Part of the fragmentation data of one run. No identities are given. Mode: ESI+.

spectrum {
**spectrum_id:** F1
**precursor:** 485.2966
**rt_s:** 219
   Ion m/z       Int.
   86.0663          7
   98.0681          5
  109.0738          6
  110.0408          6
  117.0447          5
  123.0909          6
  138.0403          5
  143.0925          5
  144.0581          7
  156.0543         13
  160.0533         14
  166.0673          6
  171.0570          5
  184.0450          7
  185.0753          5
  198.0740          5
  209.0634          5
  210.1303          6
  217.1080          5
  244.1182          5
  272.0779          5
  295.1038          7
  313.1377          6
  330.0942          5
  339.1683          5
  340.2364          5
  341.1631          5
  356.2107          8
  364.0646          5
  371.2093          5
  373.1985          6
  421.1776          5
  482.2683          9
  482.3257          8
  483.2768          8
  485.2981        100
}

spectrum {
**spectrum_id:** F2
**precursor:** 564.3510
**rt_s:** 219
   Ion m/z       Int.
   86.0685          4
  104.0787          5
  136.0492          5
  147.0894          3
  151.0881          3
  161.9995          4
  184.0524         21
  267.1505          2
  275.1192          3
  277.1529          3
  285.1744          4
  286.1690          9
  293.2001          4
  312.1931          5
  323.0815          3
  330.2003          8
  332.1473          3
  336.2032          3
  337.2056          3
  340.1904          3
  360.1720          2
  369.2121          5
  373.2276          3
  378.1467          3
  415.2222         27
  416.2250          7
  430.2784          9
  432.2839          3
  460.2975          3
  478.3115          4
  482.2307          2
  487.2441          3
  546.3187          3
  562.3003          4
  562.3204          4
  564.3524        100
}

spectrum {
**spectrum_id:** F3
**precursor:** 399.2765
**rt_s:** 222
   Ion m/z       Int.
   86.0661          5
  154.1006          8
  166.1017          5
  222.1661          4
  240.1798         84
  241.1828         11
  254.1368          4
  286.1879        100
  287.1890         11
}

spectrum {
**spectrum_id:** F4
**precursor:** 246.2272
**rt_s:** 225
   Ion m/z       Int.
   70.0339          5
   88.0459         10
  102.0635          5
  106.0586          8
  173.0997          1
  184.1843          2
  202.1988          6
  228.2150         27
  229.2198          3
  244.1927          5
  246.2267        100
}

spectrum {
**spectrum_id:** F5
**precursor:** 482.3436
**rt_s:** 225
   Ion m/z       Int.
  109.0734          3
  154.0999         27
  155.1037          3
  172.1120         44
  173.1158          5
  384.2295          2
  464.3308          2
  482.3425        100
}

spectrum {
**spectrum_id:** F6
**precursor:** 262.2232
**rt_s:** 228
   Ion m/z       Int.
   88.0454         19
  118.0605          9
  122.0571          4
  214.1988        100
  215.2038          7
  244.2096          5
  262.2232         36
}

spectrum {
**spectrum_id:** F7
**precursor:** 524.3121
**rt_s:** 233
   Ion m/z       Int.
  127.0075         39
  145.0191         24
  185.0776         30
  186.0827          7
  421.2458         30
  422.2473          7
  480.3208        100
  481.3241         39
  482.3242          8
  524.3057          5
}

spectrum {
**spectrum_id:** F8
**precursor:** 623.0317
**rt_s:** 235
   Ion m/z       Int.
  289.9303          5
  291.9228          4
  329.9445          4
  331.9430          9
  333.9400          4
  351.9489          6
  373.9574          4
  393.9621         20
  395.9569          4
  413.9695         12
  415.9655         12
  455.9838         18
  457.9789          4
  475.9897         20
  477.9827         34
  540.0034         87
  541.0064          8
  558.0166         31
  623.0319        100
}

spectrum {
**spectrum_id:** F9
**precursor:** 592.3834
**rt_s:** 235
   Ion m/z       Int.
  136.0467          1
  144.0565          1
  149.0514          1
  183.1341          1
  184.0554          1
  194.1011          1
  239.1107          1
  267.1080          1
  277.2048          1
  296.1754          1
  297.1706          1
  305.1299          1
  311.2117          1
  317.2041          1
  341.2035          1
  351.1739          1
  354.0816          1
  360.1849          1
  398.2091          1
  417.0059          1
  443.0908          1
  445.2975          1
  530.3444          1
  549.3192          1
  561.3118          1
  574.3713          8
  575.3187          1
  575.3811          2
  589.3245          1
  589.3792          1
  590.3143          1
  590.3675          1
  592.3823        100
}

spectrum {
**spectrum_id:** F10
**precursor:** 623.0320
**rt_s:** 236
   Ion m/z       Int.
  289.9309          7
  291.9253          4
  331.9428         10
  351.9515          7
  353.9470          4
  393.9623         21
  413.9707         11
  415.9666         12
  455.9835         16
  457.9780          4
  475.9901         17
  477.9854         34
  540.0038         85
  541.0079          9
  558.0140         26
  623.0319        100
}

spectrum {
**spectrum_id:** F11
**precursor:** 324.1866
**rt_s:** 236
   Ion m/z       Int.
   79.0221          6
   93.0399          5
  103.0264         39
  104.0291          5
  107.0212         22
  120.0555          5
  131.0242         23
  149.0391          5
  176.1221        100
  177.1277          7
  324.1849         71
}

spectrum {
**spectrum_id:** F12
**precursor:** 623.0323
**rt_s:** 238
   Ion m/z       Int.
  289.9318          6
  290.9157          5
  331.9451          8
  351.9487          5
  393.9621         16
  413.9705         10
  415.9653         10
  455.9825         16
  457.9795          6
  475.9906         15
  477.9843         30
  478.9814          4
  540.0044         88
  541.0042          8
  558.0165         24
  623.0317        100
}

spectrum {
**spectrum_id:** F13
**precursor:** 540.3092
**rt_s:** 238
   Ion m/z       Int.
  118.0602          6
  143.0034         49
  168.0379         19
  169.0432          6
  201.0738         13
  437.2431         10
  463.2823         15
  478.3051         88
  479.3090         28
  480.3045          6
  496.3169        100
  497.3167         30
  498.3169          9
  538.3141         32
}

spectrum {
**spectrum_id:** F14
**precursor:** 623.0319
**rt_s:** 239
   Ion m/z       Int.
  289.9318          7
  331.9443          9
  351.9520          7
  373.9550          4
  393.9630         18
  413.9701         10
  415.9675         12
  455.9812         18
  457.9790          5
  475.9893         20
  477.9858         29
  478.3117          8
  478.9871          5
  540.0037         84
  541.0078         10
  558.0153         30
  621.3884         22
  623.0314        100
}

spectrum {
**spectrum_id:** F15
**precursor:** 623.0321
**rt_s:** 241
   Ion m/z       Int.
  144.0576         16
  331.9426          8
  351.9531          6
  393.9633         13
  413.9725          9
  415.9674         11
  455.9833         14
  475.9908         15
  477.9842         33
  478.3121         35
  479.3149         10
  540.0035         75
  541.0082          7
  558.0144         24
  621.3895         27
  623.0311        100
}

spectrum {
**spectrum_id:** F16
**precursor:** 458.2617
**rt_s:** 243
   Ion m/z       Int.
  260.2227          6
  286.2401         43
  287.2431         10
  304.2515        100
  305.2550         24
  384.2220         24
  385.2262          6
  458.2611         10
}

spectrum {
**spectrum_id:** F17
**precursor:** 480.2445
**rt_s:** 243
   Ion m/z       Int.
  221.0023         21
  286.2398        100
  287.2419         25
  304.2526         37
  305.2536         11
  480.2458          7
}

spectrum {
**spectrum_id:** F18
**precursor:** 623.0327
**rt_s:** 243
   Ion m/z       Int.
  125.9651          4
  289.9305          4
  291.9252          4
  329.9461          4
  331.9433          6
  351.9499          6
  353.9456          4
  393.9630         14
  413.9729          8
  415.9652          9
  455.9810         18
  457.9785          4
  475.9902         14
  477.9860         25
  478.9799          4
  540.0051         79
  541.0045          9
  558.0139         23
  623.0317        100
}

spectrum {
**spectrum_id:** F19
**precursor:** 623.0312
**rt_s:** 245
   Ion m/z       Int.
  289.9279          5
  331.9440         11
  351.9492          6
  353.9462          4
  393.9627         18
  413.9711         11
  415.9656         11
  455.9798         12
  457.9790          4
  475.9879         17
  477.9851         29
  540.0034         91
  541.0067          7
  558.0151         25
  623.0306        100
}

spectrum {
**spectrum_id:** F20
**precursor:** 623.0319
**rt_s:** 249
   Ion m/z       Int.
  289.9312          6
  331.9453         10
  351.9512          8
  393.9645         19
  413.9712          9
  415.9648         10
  455.9824         17
  457.9804          4
  475.9910         16
  477.9848         30
  540.0031         79
  541.0048          8
  558.0167         20
  623.0316        100
}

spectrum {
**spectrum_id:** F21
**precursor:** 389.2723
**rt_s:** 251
   Ion m/z       Int.
  130.0244         24
  260.2225        100
  261.2260         20
  372.2458          9
  389.2712         11
}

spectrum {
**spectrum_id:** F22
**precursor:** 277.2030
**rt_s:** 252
   Ion m/z       Int.
   88.0462          4
  102.0641          4
  106.0587          7
  107.0608          6
  256.2505          5
  257.2509         16
  274.2602         15
  275.2635        100
}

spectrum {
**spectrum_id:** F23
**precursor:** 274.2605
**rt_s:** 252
   Ion m/z       Int.
   70.0329          3
   88.0463         11
  102.0634          5
  106.0588         10
  212.2182          1
  230.2316          4
  256.2487         21
  257.2515          3
  274.2603        100
}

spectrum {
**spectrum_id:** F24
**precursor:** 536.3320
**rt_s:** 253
   Ion m/z       Int.
   86.0658          5
  104.0792         23
  184.0534        100
  185.0563          5
  518.3204         19
  519.3231          6
}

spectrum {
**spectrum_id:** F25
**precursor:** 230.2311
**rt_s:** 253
   Ion m/z       Int.
   77.0069          7
   79.0244         10
   81.0385          6
   91.0252          7
   93.0299          5
   98.9480          5
  105.0403          6
  124.0583          6
  128.0344          6
  131.0577          9
  135.0231          5
  145.0750          9
  146.0597          6
  153.0021          6
  161.0406          6
  171.0049          7
  212.2187         25
  213.2152          5
  230.2316        100
}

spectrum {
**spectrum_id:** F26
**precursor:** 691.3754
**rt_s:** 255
   Ion m/z       Int.
  349.1887         38
  350.1924          7
  365.1548         29
  366.1582          6
  367.2372         27
  368.2402          4
  383.1662        100
  384.1697         20
  691.3740          6
}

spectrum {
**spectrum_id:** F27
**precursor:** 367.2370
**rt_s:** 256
   Ion m/z       Int.
   81.0392          3
  130.9762          3
  145.0191          3
  145.0773          3
  174.1147          3
  195.0772          3
  214.0806          3
  240.9178          2
  244.0758          3
  255.0722          3
  259.1313          3
  269.0907          5
  281.1225          3
  321.1629          4
  322.2684          4
  325.1653          3
  339.1734          5
  347.1425          7
  349.2227          2
  351.1721          4
  365.1526         13
  365.2211          6
  367.2368        100
}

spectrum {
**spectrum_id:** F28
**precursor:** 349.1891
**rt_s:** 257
   Ion m/z       Int.
  105.0441          8
  107.0584          8
  121.0795          5
  133.0784          5
  147.0551          7
  159.0934          8
  163.0861          7
  167.0871         13
  186.1189          5
  231.0733          5
  257.1782          8
  258.2060          7
  271.2002          5
  285.1722          6
  287.1872          5
  293.1963          5
  305.0742          5
  313.9450          6
  331.1815          6
  347.2097          6
  347.2678          6
  349.1889        100
}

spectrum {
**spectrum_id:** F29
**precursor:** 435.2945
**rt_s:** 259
   Ion m/z       Int.
   98.9559         10
  107.0574          9
  137.0218          4
  144.0575        100
  145.0603         16
  149.1091          4
  261.2065          8
  274.2048          9
  292.2143         92
  293.2172         22
  335.2487          5
  435.2937         12
}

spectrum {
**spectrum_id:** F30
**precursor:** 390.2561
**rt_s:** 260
   Ion m/z       Int.
   85.0014          8
  145.0755          4
  160.0931          4
  260.1450          4
  260.2234         98
  261.2262          7
  262.2371          8
  272.0878          4
  276.1126          5
  278.1674          4
  290.1375          4
  293.0856          4
  390.2580        100
}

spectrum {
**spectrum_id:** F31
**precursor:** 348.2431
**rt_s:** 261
   Ion m/z       Int.
   81.0393          3
   86.0302         17
   91.0255          4
  107.0548          4
  118.0372          3
  119.0575          5
  157.0680          4
  159.0827          4
  171.0941          7
  175.0529          4
  176.0646          4
  214.1366          4
  235.0949          5
  260.2225         46
  261.2253         65
  262.2359          5
  286.2407         28
  287.2378          4
  293.1904          3
  300.2261         12
  301.2208          5
  318.2321         55
  319.2305          6
  330.2321          4
  331.1456          3
  346.1867          4
  346.2303          4
  346.2853         10
  348.2446        100
}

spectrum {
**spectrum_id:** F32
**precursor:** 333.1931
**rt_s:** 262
   Ion m/z       Int.
   81.0374          3
   83.0559          5
   95.0545          5
   98.9539          7
  107.0551          3
  119.0593          3
  121.0400          4
  121.0731          5
  131.0586          3
  133.0765          6
  137.0331          3
  143.0617          4
  148.9923          4
  149.1101          4
  159.0943          5
  161.1091          5
  173.1159          4
  177.0720          3
  178.1433          3
  183.0812          4
  185.0820          3
  186.1235          5
  202.1417          5
  227.1296          4
  228.0394          3
  232.1955          5
  260.1950          7
  260.2189          7
  278.2071          3
  297.1642          4
  315.1804          5
  316.1835          3
  317.1940          7
  331.1486          4
  331.1817          4
  333.1928        100
}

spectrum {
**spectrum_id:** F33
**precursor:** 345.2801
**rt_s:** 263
   Ion m/z       Int.
   83.0551         10
   86.0305         15
   95.0576          6
   97.0722         24
  107.0576         17
  121.0755          5
  125.0705         49
  135.0594          4
  139.0883         14
  140.0904          4
  153.0683         31
  165.0692          8
  171.0803         20
  189.0916         22
  244.1205         10
  245.1255          5
  260.2230        100
  261.2260         18
  262.2310          5
  273.1721          6
  291.1799          6
  309.1927          4
  345.2791         14
}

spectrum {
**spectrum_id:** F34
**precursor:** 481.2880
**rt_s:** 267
   Ion m/z       Int.
  107.0590          1
  135.0958          1
  140.0483          1
  147.0931          1
  158.0672          1
  163.0199          1
  201.1116          1
  220.0569          1
  237.1413          1
  245.0532          1
  249.2081          1
  260.2219          1
  285.1660          1
  293.1967          1
  309.1335          1
  309.2070          1
  314.2353          1
  337.2154          1
  351.1644          1
  381.8114          1
  399.2989          1
  462.2977          6
  464.3052          1
  479.2236          1
  479.2726          3
  481.2876        100
}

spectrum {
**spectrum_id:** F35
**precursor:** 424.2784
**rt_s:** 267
   Ion m/z       Int.
  119.0227         11
  123.0191          9
  147.0203         13
  165.0340          9
  260.2223        100
  261.2269         19
  424.2765         69
}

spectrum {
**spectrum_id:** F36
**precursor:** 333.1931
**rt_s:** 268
   Ion m/z       Int.
  188.0505          8
  189.0532          6
  190.0637          4
  202.0663          6
  203.0696         10
  216.0846         13
  217.0879         15
  220.1900          5
  330.2323         21
  331.2362        100
}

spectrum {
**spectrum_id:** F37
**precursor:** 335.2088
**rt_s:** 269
   Ion m/z       Int.
   69.0342          2
   81.0398          2
  139.0865          3
  143.0625          1
  164.0912          2
  190.1420          2
  195.0810          4
  213.0995          1
  220.1852          3
  221.1912          2
  225.0921          3
  231.0720          2
  249.0863          2
  308.2405          1
  316.1665          1
  319.2104          3
  332.2398          2
  333.1939          6
  333.2488          4
  335.2081        100
}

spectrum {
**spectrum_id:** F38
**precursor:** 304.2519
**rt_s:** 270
   Ion m/z       Int.
  132.0562          1
  146.0730          3
  162.0693          7
  163.0748          1
  176.0863          6
  177.0942          3
  190.1025         15
  191.1077          2
  204.1209          2
  218.1381          1
  232.1550          2
  246.1706          1
  260.2227         18
  261.2261          4
  286.2413          1
  304.2513        100
}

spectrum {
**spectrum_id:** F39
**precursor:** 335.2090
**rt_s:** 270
   Ion m/z       Int.
  190.0665          5
  205.0883          5
  218.0995         11
  219.1040          8
  332.2481         21
  333.2513        100
  335.2084         14
}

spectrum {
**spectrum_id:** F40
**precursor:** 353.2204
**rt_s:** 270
   Ion m/z       Int.
  100.0868          6
  105.0406          4
  107.0592          4
  118.0407          5
  132.0240          4
  145.0722          6
  155.0153          4
  159.0998          4
  162.1071         13
  163.1115          5
  195.0506          4
  197.0730          4
  205.0518          5
  209.0617          5
  212.0859          4
  219.0976          5
  223.0852          4
  229.0588          6
  229.0966          4
  245.1732          4
  255.0773          4
  259.1954          6
  263.1115          4
  270.9104          5
  277.2036          7
  295.1136          4
  299.0989          4
  315.1487          4
  319.2433          5
  333.1589         13
  334.1649          4
  335.1764          4
  351.1777         20
  353.2190        100
}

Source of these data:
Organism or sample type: Tricholoma mutabile
MS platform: impact HD
Material: mushroom fruiting body tissue
Setting: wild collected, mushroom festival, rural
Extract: methanol
Title: Mount Pisgah Mushrooms 2019 Samples
